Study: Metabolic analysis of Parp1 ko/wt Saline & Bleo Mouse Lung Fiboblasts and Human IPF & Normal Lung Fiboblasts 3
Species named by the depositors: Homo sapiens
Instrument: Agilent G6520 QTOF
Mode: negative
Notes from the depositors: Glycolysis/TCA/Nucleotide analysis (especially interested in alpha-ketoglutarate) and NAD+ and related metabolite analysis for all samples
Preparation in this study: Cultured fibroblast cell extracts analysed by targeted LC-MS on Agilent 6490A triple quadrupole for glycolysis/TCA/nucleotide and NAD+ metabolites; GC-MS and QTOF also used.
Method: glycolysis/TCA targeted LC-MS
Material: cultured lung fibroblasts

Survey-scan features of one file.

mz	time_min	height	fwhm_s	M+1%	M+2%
208.065	12.10	7.0e2	18	-	-
208.934	12.12	1.6e3	36	-	-
210.998	12.12	1.2e3	17	-	-
176.048	12.12	9.5e2	21	-	-
150.885	12.12	8.1e2	54	-	-
253.216	12.12	6.7e2	14	-	-
129.092	12.12	6.1e2	10	-	-
284.267	12.18	1.4e3	123	-	-
268.799	12.18	8.6e2	34	-	-
152.882	12.18	7.6e2	46	-	-
256.849	12.21	5.8e2	12	-	-
856.981	12.23	7.2e2	100	-	-
171.101	12.26	6.9e2	21	-	-
280.974	12.28	8.1e2	6	-	-
286.908	12.30	8.3e2	35	-	-
143.106	12.31	1.1e3	20	-	-
222.934	12.31	9.5e2	12	-	-
176.043	12.33	1.1e3	59	-	-
387.018	12.35	8.9e2	8	-	-
581.952	12.36	6.2e2	6	-	-
173.101	12.38	1.2e3	7	-	-
270.797	12.38	6.4e2	29	-	-
232.920	12.40	1.4e3	6	-	-
154.063	12.40	8.7e2	12	-	-
177.037	12.40	7.9e2	12	-	-
257.048	12.40	6.2e2	16	-	-
171.026	12.43	6.0e2	31	-	-
218.007	12.45	6.5e2	6	-	-
198.968	12.46	8.3e2	23	-	-
316.807	12.48	7.2e2	19	-	-
121.030	12.50	8.3e2	13	-	-
131.044	12.51	6.3e2	22	-	-
115.075	12.55	1.3e3	21	-	-
154.060	12.55	9.7e2	14	-	-
143.023	12.55	7.2e2	12	-	-
174.989	12.55	5.9e2	10	-	-
306.934	12.55	5.8e2	23	-	-
258.848	12.56	9.4e2	34	-	-
909.055	12.56	5.7e2	71	-	-
362.981	12.58	1.0e3	14	-	-
340.991	12.58	7.2e2	26	-	-
410.984	12.60	1.0e3	18	-	-
208.069	12.60	7.5e2	43	-	-
362.976	12.61	1.4e3	55	-	-
200.888	12.61	9.9e2	49	-	-
134.892	12.63	7.2e2	9	-	-
253.216	12.63	6.7e2	19	-	-
127.000	12.65	1.0e3	13	-	-
235.179	12.66	7.5e2	51	-	-
282.891	12.66	6.3e2	47	-	-
232.922	12.68	1.6e3	49	-	-
279.231	12.68	6.5e2	11	-	-
444.977	12.68	6.3e2	20	-	-
194.941	12.68	5.9e2	12	-	-
188.937	12.68	5.8e2	8	-	-
345.013	12.70	1.8e3	70	-	-
255.106	12.70	8.7e2	25	-	-
94.980	12.70	6.7e2	42	-	-
222.935	12.71	1.5e3	20	-	-
165.039	12.71	1.3e3	38	-	-
280.892	12.71	7.8e2	13	-	-
258.986	12.71	7.6e2	31	-	-
728.994	12.71	5.9e2	42	-	-
256.850	12.73	1.2e3	46	-	-
180.926	12.73	8.1e2	6	-	-
322.967	12.73	7.2e2	15	-	-
306.938	12.73	6.1e2	24	-	-
338.935	12.75	6.7e2	11	-	-
427.016	12.76	7.0e2	25	-	-
257.043	12.78	7.2e2	17	-	-
469.025	12.79	6.6e2	26	-	-
306.023	12.79	6.5e2	22	-	-
316.805	12.81	7.0e2	15	-	-
410.982	12.83	1.0e3	35	-	-
238.884	12.83	7.3e2	42	-	-
364.972	12.83	5.9e2	15	-	-
386.940	12.84	1.0e3	53	-	-
344.935	12.84	6.7e2	10	-	-
177.038	12.84	6.0e2	5	-	-
263.012	12.86	1.3e3	57	-	-
198.969	12.86	1.1e3	70	-	-
368.973	12.86	6.9e2	52	-	-
204.969	12.86	6.4e2	43	-	-
306.029	12.86	6.3e2	10	-	-
231.062	12.88	8.9e2	34	-	-
262.930	12.88	7.3e2	18	-	-
222.937	12.89	1.7e3	9	-	-
241.216	12.89	1.2e3	82	-	-
258.984	12.91	9.9e2	23	-	-
280.895	12.91	9.5e2	61	-	-
121.028	12.91	8.5e2	22	-	-
328.983	12.93	1.5e3	66	-	-
304.938	12.93	1.3e3	45	-	-
320.969	12.93	1.2e3	64	-	-
286.904	12.93	6.9e2	9	-	-
316.809	12.93	5.9e2	10	-	-
286.975	12.94	8.6e2	7	-	-
314.808	12.94	6.7e2	8	-	-
402.971	12.94	6.0e2	39	-	-
1080.006	12.96	7.6e2	18	-	-
262.928	12.96	7.6e2	16	-	-
304.855	12.96	7.1e2	24	-	-
1176.233	12.96	7.0e2	60	-	-
183.006	12.96	5.9e2	26	-	-
227.201	12.98	9.3e2	58	-	-
240.881	12.98	6.6e2	36	-	-
258.847	12.99	1.2e3	86	-	-
150.887	12.99	7.3e2	7	-	-
129.091	12.99	7.0e2	16	-	-
338.935	12.99	6.4e2	10	-	-
280.976	13.01	1.5e3	49	-	-
134.895	13.01	6.4e2	10	-	-
222.935	13.03	1.6e3	64	-	-
174.991	13.03	7.0e2	17	-	-
208.069	13.03	6.9e2	50	-	-
364.891	13.03	6.3e2	25	-	-
581.953	13.04	6.6e2	7	-	-
322.970	13.06	5.8e2	7	-	-
256.852	13.08	9.4e2	12	-	-
99.006	13.08	8.0e2	50	-	-
337.237	13.08	7.0e2	5	-	-
298.923	13.08	6.6e2	19	-	-
427.017	13.09	6.2e2	10	-	-
94.924	13.11	1.3e3	90	-	-
281.246	13.11	1.1e3	15	-	-
984.006	13.11	1.0e3	44	-	-
255.108	13.11	9.5e2	11	-	-
253.217	13.11	7.0e2	10	-	-
338.930	13.11	6.2e2	13	-	-
469.021	13.13	6.5e2	14	-	-
492.984	13.13	6.1e2	14	-	-
1031.014	13.14	1.3e3	195	-	-
299.004	13.14	8.3e2	94	-	-
199.171	13.14	7.8e2	7	-	-
171.100	13.14	6.6e2	38	-	-
197.058	13.14	6.1e2	10	-	-
196.054	13.16	1.2e3	30	-	-
320.972	13.16	1.0e3	14	-	-
468.943	13.16	5.9e2	8	-	-
143.021	13.18	1.1e3	24	-	-
116.071	13.18	7.4e2	22	-	-
241.215	13.19	1.3e3	11	-	-
281.249	13.21	1.3e3	9	-	-
362.896	13.21	7.6e2	52	-	-
316.803	13.21	7.5e2	36	-	-
284.266	13.23	1.2e3	41	-	-
978.977	13.23	7.3e2	86	-	-
177.985	13.23	6.7e2	14	-	-
286.908	13.24	8.3e2	19	-	-
268.799	13.24	6.7e2	26	-	-
304.853	13.24	6.1e2	13	-	-
296.928	13.24	6.0e2	6	-	-
180.929	13.24	5.7e2	10	-	-
280.976	13.26	1.1e3	19	-	-
145.063	13.28	1.1e3	12	-	-
131.080	13.28	1.0e3	25	-	-
286.972	13.29	5.7e2	6	-	-
247.039	13.31	1.7e3	16	-	-
241.219	13.31	1.0e3	7	-	-
827.984	13.31	1.0e3	55	-	-
121.031	13.31	9.8e2	81	-	-
176.046	13.31	9.1e2	13	-	-
261.055	13.31	7.9e2	13	-	-
258.986	13.33	5.9e2	10	-	-
269.247	13.33	5.7e2	12	-	-
131.084	13.34	7.1e2	13	-	-
171.135	13.36	9.3e2	11	-	-
285.102	13.36	8.6e2	9	-	-
174.990	13.36	6.9e2	29	-	-
208.933	13.37	7.1e2	16	-	-
1080.006	13.37	6.1e2	49	-	-
199.168	13.37	5.8e2	19	-	-
984.006	13.39	1.2e3	8	-	-
256.850	13.39	1.2e3	62	-	-
1010.021	13.39	8.7e2	29	-	-
262.931	13.39	6.5e2	18	-	-
246.897	13.41	6.3e2	51	-	-
143.021	13.42	7.7e2	23	-	-
157.122	13.46	1.7e3	60	-	-
238.886	13.46	9.2e2	12	-	-
204.969	13.47	7.7e2	21	-	-
257.046	13.47	6.0e2	57	-	-
180.924	13.49	6.6e2	8	-	-
308.098	13.51	7.1e2	21	-	-
183.004	13.51	6.5e2	34	-	-
273.629	13.54	1.3e3	22	-	-
204.972	13.54	6.9e2	29	-	-
152.884	13.54	6.0e2	9	-	-
134.895	13.56	8.1e2	24	-	-
286.972	13.56	7.3e2	8	-	-
116.071	13.56	6.8e2	26	-	-
581.956	13.56	6.2e2	28	-	-
285.100	13.57	1.1e3	33	-	-
254.959	13.57	6.9e2	22	-	-
198.891	13.59	1.2e3	97	-	-
273.626	13.59	9.8e2	14	-	-
171.136	13.59	9.7e2	35	-	-
246.897	13.59	7.0e2	28	-	-
227.200	13.61	8.9e2	10	-	-
984.015	13.61	8.7e2	8	-	-
246.894	13.61	7.4e2	10	-	-
982.291	13.62	1.1e3	19	-	-
1005.972	13.62	8.6e2	95	-	-
193.049	13.62	6.5e2	11	-	-
188.941	13.62	6.0e2	7	-	-
258.986	13.64	6.8e2	17	-	-
131.082	13.67	7.7e2	38	-	-
150.886	13.69	8.8e2	39	-	-
224.933	13.69	6.0e2	8	-	-
143.107	13.71	1.0e3	73	-	-
281.247	13.71	1.0e3	28	-	-
261.060	13.71	8.8e2	24	-	-
152.881	13.71	6.8e2	25	-	-
235.178	13.71	6.6e2	25	-	-
141.124	13.72	9.2e2	37	-	-
198.964	13.74	9.9e2	11	-	-
304.858	13.74	6.2e2	9	-	-
238.884	13.76	8.3e2	21	-	-
253.215	13.76	8.0e2	54	-	-
274.127	13.77	1.0e3	14	-	-
263.010	13.79	6.6e2	9	-	-
176.045	13.81	9.9e2	32	-	-
230.915	13.81	6.5e2	26	-	-
180.927	13.82	5.9e2	12	-	-
299.004	13.84	6.7e2	13	-	-
238.886	13.86	6.2e2	17	-	-
188.938	13.87	7.1e2	69	-	-
896.025	13.89	8.2e2	15	-	-
325.019	13.89	7.3e2	7	-	-
127.000	13.89	6.9e2	14	-	-
152.882	13.92	8.2e2	47	-	-
984.005	13.97	1.2e3	31	-	-
227.200	13.99	8.6e2	49	-	-
94.979	13.99	6.3e2	100	-	-
204.968	13.99	6.0e2	20	-	-
256.233	14.00	1.6e3	6	-	-
145.061	14.00	1.0e3	15	-	-
249.035	14.02	1.5e3	9	-	-
325.017	14.04	8.8e2	28	-	-
1063.019	14.04	6.4e2	48	-	-
227.097	14.04	6.2e2	5	-	-
174.989	14.04	6.0e2	11	-	-
193.046	14.05	9.7e2	16	-	-
254.961	14.05	6.9e2	16	-	-
240.880	14.07	5.9e2	23	-	-
241.011	14.09	1.6e3	12	-	-
283.067	14.09	9.2e2	11	-	-
203.056	14.10	6.3e2	20	-	-
487.285	14.10	6.0e2	14	-	-
285.099	14.12	1.0e3	64	-	-
288.908	14.14	9.2e2	22	-	-
882.019	14.14	5.8e2	38	-	-
121.031	14.15	8.1e2	20	-	-
176.043	14.17	7.9e2	8	-	-
227.101	14.19	9.4e2	11	-	-
230.916	14.19	6.1e2	19	-	-
305.021	14.20	9.5e2	23	-	-
177.037	14.20	5.7e2	16	-	-
145.058	14.22	9.5e2	27	-	-
119.135	14.25	1.1e3	11	-	-
299.005	14.25	6.9e2	24	-	-
195.809	14.27	6.1e2	20	-	-
983.992	14.29	1.0e3	9	-	-
235.177	14.29	7.0e2	7	-	-
150.885	14.32	7.2e2	23	-	-
256.236	14.34	1.9e3	93	-	-
241.216	14.34	1.2e3	137	-	-
227.101	14.34	9.1e2	11	-	-
134.896	14.35	1.5e3	62	-	-
288.908	14.35	1.2e3	32	-	-
111.019	14.37	7.5e2	18	-	-
176.047	14.40	7.0e2	6	-	-
235.179	14.40	6.1e2	26	-	-
193.050	14.42	8.7e2	12	-	-
208.070	14.42	6.2e2	25	-	-
195.812	14.45	6.0e2	12	-	-
176.045	14.47	8.5e2	17	-	-
279.231	14.47	5.8e2	24	-	-
233.923	14.49	7.4e2	40	-	-
248.043	14.50	6.1e2	31	-	-
171.101	14.50	6.1e2	62	-	-
288.056	14.50	5.9e2	7	-	-
693.972	14.50	5.7e2	71	-	-
1005.968	14.52	6.9e2	28	-	-
121.031	14.54	8.0e2	33	-	-
232.996	14.54	6.2e2	9	-	-
984.000	14.55	1.1e3	18	-	-
581.956	14.55	6.9e2	70	-	-
130.089	14.57	7.3e2	5	-	-
176.048	14.57	6.4e2	10	-	-
194.906	14.57	6.3e2	10	-	-
284.267	14.58	1.2e3	45	-	-
233.925	14.58	6.8e2	14	-	-
174.990	14.60	7.2e2	25	-	-
210.930	14.62	1.4e3	36	-	-
116.071	14.62	8.5e2	4	-	-
150.885	14.62	5.8e2	16	-	-
210.933	14.63	1.4e3	11	-	-
292.889	14.63	6.9e2	12	-	-
310.903	14.63	5.8e2	7	-	-
234.922	14.65	9.2e2	22	-	-
197.806	14.65	6.3e2	20	-	-
195.809	14.68	6.7e2	16	-	-
136.891	14.68	5.7e2	12	-	-
1010.023	14.70	7.8e2	78	-	-
211.970	14.72	1.7e3	14	-	-
325.018	14.72	1.3e3	15	-	-
223.020	14.75	7.1e2	20	-	-
470.254	14.77	6.3e2	9	-	-
115.003	14.78	1.6e3	16	-	-
274.050	14.78	6.9e2	30	-	-
191.985	14.80	8.5e2	16	-	-
856.981	14.80	6.7e2	87	-	-
984.003	14.82	1.3e3	75	-	-
755.982	14.82	9.9e2	33	-	-
284.270	14.82	9.8e2	9	-	-
1176.236	14.82	7.5e2	70	-	-
88.040	14.82	6.5e2	19	-	-
114.019	14.82	5.9e2	8	-	-
487.289	14.82	5.8e2	34	-	-
299.006	14.83	7.2e2	19	-	-
323.045	14.85	1.2e3	9	-	-
171.136	14.85	9.8e2	56	-	-
227.203	14.85	6.6e2	14	-	-
283.942	14.87	7.6e2	13	-	-
978.976	14.87	7.3e2	57	-	-
345.026	14.88	9.0e2	11	-	-
227.199	14.88	6.2e2	21	-	-
208.021	14.93	7.0e2	26	-	-
1010.014	14.93	5.9e2	12	-	-
721.060	14.95	7.4e2	20	-	-
417.002	14.97	9.5e2	24	-	-
235.177	14.97	6.2e2	10	-	-
989.004	14.97	5.8e2	10	-	-
853.115	14.98	1.5e3	14	30	-
562.033	14.98	7.6e2	21	-	-
210.997	14.98	7.0e2	16	-	-
331.051	15.00	1.4e3	12	-	-
250.029	15.00	1.1e3	13	-	-
722.055	15.00	1.0e3	23	-	-
353.032	15.00	9.6e2	18	-	-
831.133	15.02	1.6e3	13	41	-
205.005	15.02	1.0e3	8	-	-
353.035	15.02	8.8e2	8	-	-
375.014	15.03	6.6e2	19	-	-
227.983	15.05	1.6e3	23	-	-
338.063	15.05	1.4e3	18	-	-
528.078	15.05	1.2e3	12	-	-
128.138	15.05	7.3e2	19	-	-
169.030	15.07	1.3e3	21	-	-
176.045	15.07	7.2e2	14	-	-
1063.021	15.10	6.8e2	85	-	-
1079.999	15.10	6.0e2	8	-	-
171.100	15.10	5.8e2	21	-	-
176.985	15.13	1.0e3	12	-	-
576.028	15.13	8.4e2	20	-	-
305.020	15.15	6.8e2	37	-	-
223.022	15.15	6.4e2	16	-	-
227.200	15.23	8.0e2	24	-	-
581.957	15.23	7.7e2	12	-	-
160.061	15.26	1.4e3	15	-	-
285.097	15.26	8.7e2	16	-	-
279.229	15.26	6.0e2	23	-	-
121.031	15.28	7.1e2	25	-	-
487.281	15.28	6.6e2	10	-	-
243.042	15.28	6.0e2	15	-	-
221.060	15.30	1.6e3	15	-	-
1033.992	15.30	1.1e3	7	-	-
259.130	15.30	5.7e2	11	-	-
176.983	15.31	1.2e3	51	-	-
171.140	15.35	7.8e2	11	-	-
233.924	15.36	8.2e2	10	-	-
958.515	15.36	6.0e2	31	-	-
903.961	15.40	1.6e3	23	84	-
299.003	15.40	6.0e2	9	-	-
325.018	15.43	1.2e3	14	-	-
248.041	15.43	8.6e2	11	-	-
193.054	15.43	7.7e2	67	-	-
174.953	15.43	7.4e2	12	-	-
470.256	15.45	9.0e2	37	-	-
903.460	15.46	1.8e3	24	-	-
220.033	15.46	9.2e2	14	-	-
121.032	15.46	8.4e2	6	-	-
227.202	15.46	7.0e2	11	-	-
982.406	15.46	7.0e2	12	-	-
284.267	15.48	1.1e3	37	-	-
122.980	15.48	7.2e2	11	-	-
134.894	15.50	1.4e3	80	-	-
115.075	15.50	8.5e2	47	-	-
274.051	15.51	1.0e3	52	-	-
78.959	15.51	7.9e2	13	-	-
982.295	15.51	7.4e2	7	-	-
904.959	15.51	6.9e2	23	-	-
235.176	15.51	6.3e2	11	-	-
325.015	15.53	1.4e3	12	-	-
244.059	15.53	6.2e2	20	-	-
160.840	15.53	5.7e2	19	-	-
92.928	15.55	8.0e2	39	-	-
182.057	15.58	9.7e2	15	-	-
121.030	15.58	7.2e2	53	-	-
